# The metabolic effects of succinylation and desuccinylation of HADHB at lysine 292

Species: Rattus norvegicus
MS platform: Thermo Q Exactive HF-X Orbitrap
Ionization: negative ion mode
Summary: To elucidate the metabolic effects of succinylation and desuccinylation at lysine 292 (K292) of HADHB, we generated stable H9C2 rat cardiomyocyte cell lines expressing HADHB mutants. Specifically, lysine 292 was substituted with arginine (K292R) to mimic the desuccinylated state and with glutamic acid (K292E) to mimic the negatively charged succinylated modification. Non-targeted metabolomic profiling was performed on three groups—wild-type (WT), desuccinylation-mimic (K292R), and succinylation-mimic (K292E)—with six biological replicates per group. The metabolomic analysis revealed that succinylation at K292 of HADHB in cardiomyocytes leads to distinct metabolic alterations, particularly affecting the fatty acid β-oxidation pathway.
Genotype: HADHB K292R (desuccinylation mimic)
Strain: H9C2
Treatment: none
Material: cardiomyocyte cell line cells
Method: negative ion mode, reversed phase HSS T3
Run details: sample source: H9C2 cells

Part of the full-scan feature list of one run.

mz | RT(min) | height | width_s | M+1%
90.034 | 4.10 | 2.3e6 | 6 | -
294.956 | 4.10 | 2.2e6 | 7 | -
249.987 | 4.10 | 1.9e6 | 5 | -
382.975 | 4.10 | 1.8e6 | 5 | -
580.966 | 4.10 | 1.6e6 | 3 | -
219.023 | 4.10 | 1.2e6 | 5 | -
256.983 | 4.10 | 1.0e6 | 3 | -
341.985 | 4.10 | 1.0e6 | 4 | -
420.930 | 4.10 | 8.8e5 | 4 | -
292.960 | 4.11 | 4.8e6 | 6 | -
354.958 | 4.11 | 3.0e6 | 7 | -
492.990 | 4.11 | 2.1e6 | 4 | -
323.075 | 4.11 | 1.8e6 | 3 | -
250.995 | 4.11 | 1.1e6 | 6 | -
336.949 | 4.11 | 9.2e5 | 4 | -
240.042 | 4.13 | 5.2e6 | 5 | -
203.014 | 4.13 | 3.2e6 | 5 | -
239.060 | 4.13 | 2.8e6 | 5 | -
223.028 | 4.13 | 1.5e6 | 4 | -
253.217 | 4.13 | 8.7e5 | 31 | -
242.039 | 4.14 | 1.8e6 | 5 | -
150.008 | 4.14 | 1.8e6 | 9 | -
125.096 | 4.15 | 6.0e6 | 7 | -
169.086 | 4.15 | 5.3e6 | 14 | -
239.077 | 4.15 | 4.7e6 | 281 | -
384.049 | 4.15 | 4.1e6 | 4 | -
428.039 | 4.15 | 1.8e6 | 4 | -
96.964 | 4.15 | 1.7e6 | 5 | -
132.867 | 4.15 | 1.6e6 | 119 | -
209.066 | 4.16 | 3.0e6 | 10 | -
298.148 | 4.16 | 1.6e6 | 6 | -
238.074 | 4.18 | 3.8e6 | 7 | -
144.044 | 4.18 | 3.5e6 | 7 | -
239.090 | 4.18 | 1.1e6 | 5 | -
125.690 | 4.19 | 3.6e6 | 6 | -
126.431 | 4.19 | 3.0e6 | 6 | -
357.113 | 4.19 | 2.2e6 | 5 | -
124.047 | 4.19 | 1.9e6 | 6 | -
186.016 | 4.20 | 4.5e6 | 7 | -
82.070 | 4.20 | 4.2e6 | 6 | -
887.889 | 4.20 | 3.3e6 | 5 | 80
224.038 | 4.20 | 3.1e6 | 7 | -
274.104 | 4.20 | 2.9e6 | 6 | -
486.138 | 4.20 | 2.3e6 | 5 | -
300.021 | 4.20 | 1.6e6 | 10 | -
99.044 | 4.20 | 1.6e6 | 21 | -
241.216 | 4.20 | 1.5e6 | 22 | -
93.034 | 4.20 | 1.1e6 | 7 | -
229.214 | 4.21 | 1.8e6 | 215 | -
350.108 | 4.21 | 1.5e6 | 84 | -
308.099 | 4.23 | 2.1e6 | 149 | -
179.070 | 4.23 | 1.5e6 | 10 | -
178.987 | 4.23 | 1.5e6 | 5 | -
163.039 | 4.23 | 1.3e6 | 26 | -
75.008 | 4.23 | 1.2e6 | 14 | -
187.105 | 4.23 | 1.1e6 | 5 | -
203.031 | 4.24 | 4.1e6 | 7 | -
160.841 | 4.24 | 1.4e6 | 14 | -
302.022 | 4.24 | 9.1e5 | 7 | -
372.148 | 4.25 | 1.1e6 | 6 | -
288.127 | 4.26 | 3.3e6 | 5 | -
276.974 | 4.26 | 2.8e6 | 5 | -
176.935 | 4.26 | 1.0e6 | 9 | -
215.092 | 4.26 | 7.5e5 | 11 | -
283.454 | 4.26 | 6.8e5 | 16 | -
279.232 | 4.26 | 5.4e5 | 16 | -
145.086 | 4.28 | 5.9e6 | 6 | -
302.143 | 4.28 | 2.4e6 | 5 | -
129.037 | 4.28 | 8.8e5 | 12 | -
252.490 | 4.28 | 6.9e5 | 9 | -
558.901 | 4.28 | 6.4e5 | 17 | -
240.080 | 4.28 | 4.9e5 | 15 | -
227.092 | 4.29 | 2.1e6 | 5 | -
97.065 | 4.29 | 6.8e5 | 6 | -
111.081 | 4.29 | 6.5e5 | 6 | -
96.921 | 4.29 | 6.2e5 | 12 | -
278.972 | 4.29 | 6.1e5 | 5 | -
125.048 | 4.29 | 6.0e5 | 8 | -
140.035 | 4.29 | 5.7e5 | 9 | -
181.009 | 4.29 | 5.6e5 | 14 | -
213.186 | 4.29 | 4.9e5 | 15 | -
141.055 | 4.30 | 7.5e5 | 17 | -
215.129 | 4.30 | 7.1e5 | 19 | -
224.028 | 4.31 | 5.9e6 | 5 | -
225.025 | 4.31 | 3.7e6 | 5 | -
225.007 | 4.31 | 3.0e6 | 5 | -
279.011 | 4.31 | 2.5e6 | 5 | -
301.059 | 4.31 | 2.4e6 | 5 | -
278.016 | 4.31 | 1.4e6 | 5 | -
368.107 | 4.31 | 1.1e6 | 4 | -
124.006 | 4.31 | 9.9e5 | 31 | -
233.085 | 4.31 | 9.7e5 | 6 | -
133.013 | 4.31 | 5.3e5 | 16 | -
298.148 | 4.31 | 5.1e5 | 3 | -
261.961 | 4.31 | 4.8e5 | 15 | -
91.054 | 4.32 | 9.3e5 | 5 | -
247.061 | 4.32 | 6.2e5 | 6 | -
212.927 | 4.32 | 5.1e5 | 13 | -
116.042 | 4.32 | 4.4e5 | 15 | -
446.194 | 4.34 | 1.5e6 | 11 | -
